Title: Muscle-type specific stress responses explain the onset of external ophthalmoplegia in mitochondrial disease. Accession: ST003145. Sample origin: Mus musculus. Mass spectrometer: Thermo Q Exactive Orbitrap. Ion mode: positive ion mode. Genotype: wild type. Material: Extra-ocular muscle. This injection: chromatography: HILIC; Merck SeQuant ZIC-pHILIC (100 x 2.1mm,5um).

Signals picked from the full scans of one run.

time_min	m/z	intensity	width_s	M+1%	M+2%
4.83	132.066	3.8e5	23	-	-
4.83	127.087	1.2e5	21	-	-
4.85	151.116	4.7e5	19	-	-
4.85	254.113	3.9e5	15	-	-
4.85	276.126	1.7e5	39	-	-
4.85	391.284	1.4e5	68	-	-
4.85	304.282	1.3e5	12	-	-
4.85	230.175	1.1e5	15	-	-
4.87	376.233	7.9e5	30	18	-
4.87	305.124	1.4e5	27	-	-
4.87	120.065	1.4e5	18	-	-
4.87	158.092	1.1e5	18	-	-
4.87	262.128	9.4e4	19	-	-
4.87	212.084	9.4e4	15	-	-
4.87	180.088	8.9e4	9	-	-
4.89	239.139	1.6e6	120	-	-
4.89	250.051	3.9e5	34	-	-
4.89	58.065	2.9e5	91	-	-
4.89	232.166	1.8e5	15	-	-
4.89	232.145	1.5e5	13	-	-
4.89	91.054	1.2e5	35	-	-
4.89	59.073	1.2e5	11	-	-
4.89	151.061	9.5e4	13	-	-
4.89	204.069	9.3e4	22	-	-
4.91	329.005	4.1e5	147	15	-
4.91	146.081	1.9e5	62	-	-
4.91	195.088	1.2e5	44	-	-
4.91	204.187	8.8e4	11	-	-
4.93	182.048	4.0e5	25	-	-
4.95	234.077	3.1e5	19	-	-
4.95	113.035	2.5e5	13	-	-
4.95	247.115	1.3e5	12	-	-
4.95	315.158	9.1e4	35	-	-
4.97	194.085	1.4e6	69	-	-
4.97	143.070	2.3e5	20	-	-
4.97	137.046	1.6e5	26	-	-
4.97	342.202	9.3e4	32	-	-
4.99	205.118	4.7e5	30	-	-
5.03	253.128	6.9e5	16	13	-
5.03	252.108	4.1e5	15	-	-
5.03	234.097	1.7e5	13	-	-
5.03	256.165	1.6e5	34	-	-
5.05	310.128	2.0e5	23	-	-
5.05	118.082	9.7e4	13	-	-
5.07	136.054	9.6e4	35	-	-
5.09	168.033	1.4e5	21	-	-
5.09	141.091	1.1e5	47	-	-
5.11	160.133	1.3e6	16	-	-
5.11	178.053	8.3e5	23	-	-
5.11	163.133	5.5e5	97	-	-
5.11	328.139	4.2e5	26	-	-
5.11	179.118	4.1e5	20	-	-
5.11	193.143	3.2e5	158	-	-
5.11	205.143	2.4e5	87	-	-
5.11	87.044	2.3e5	43	-	-
5.11	208.064	1.8e5	39	-	-
5.11	231.142	1.7e5	22	-	-
5.11	154.086	1.3e5	22	-	-
5.11	200.092	1.2e5	20	-	-
5.11	103.050	1.1e5	9	-	-
5.11	209.117	1.0e5	16	-	-
5.11	306.264	9.7e4	54	-	-
5.11	73.028	9.7e4	22	-	-
5.13	141.113	6.6e5	11	-	-
5.13	86.096	5.3e5	33	-	-
5.13	246.145	3.5e5	65	-	-
5.13	419.131	3.4e5	37	-	-
5.13	112.039	1.9e5	10	-	-
5.13	172.169	1.0e5	49	-	-
5.13	131.090	8.9e4	26	-	-
5.14	103.039	2.8e5	22	-	-
5.16	82.053	9.6e5	29	6	-
5.16	145.142	6.5e5	23	-	-
5.16	166.079	2.2e5	21	-	-
5.16	89.060	1.5e5	23	-	-
5.16	95.060	1.2e5	67	-	-
5.16	288.253	9.4e4	35	-	-
5.18	268.089	1.5e6	22	4	-
5.18	230.139	1.4e6	22	-	-
5.18	147.065	7.7e5	22	-	-
5.18	141.113	7.3e5	5	-	-
5.18	480.195	6.1e5	21	-	-
5.18	119.070	3.9e5	23	-	-
5.18	119.035	2.5e5	36	-	-
5.18	183.106	2.4e5	22	-	-
5.18	128.107	2.3e5	40	-	-
5.18	331.002	1.7e5	40	-	-
5.18	294.100	1.5e5	19	-	-
5.18	194.056	1.3e5	11	-	-
5.18	71.013	1.2e5	13	-	-
5.18	57.033	1.1e5	20	-	-
5.18	268.570	1.0e5	14	-	-
5.20	268.085	6.4e5	20	-	-
5.20	268.128	3.5e5	16	-	-
5.20	267.986	2.5e5	13	-	-
5.20	160.062	2.1e5	36	-	-
5.20	178.072	1.2e5	17	-	-
5.22	144.066	6.6e5	60	-	-
5.22	167.091	4.0e5	16	-	-
5.22	85.040	1.4e5	8	-	-
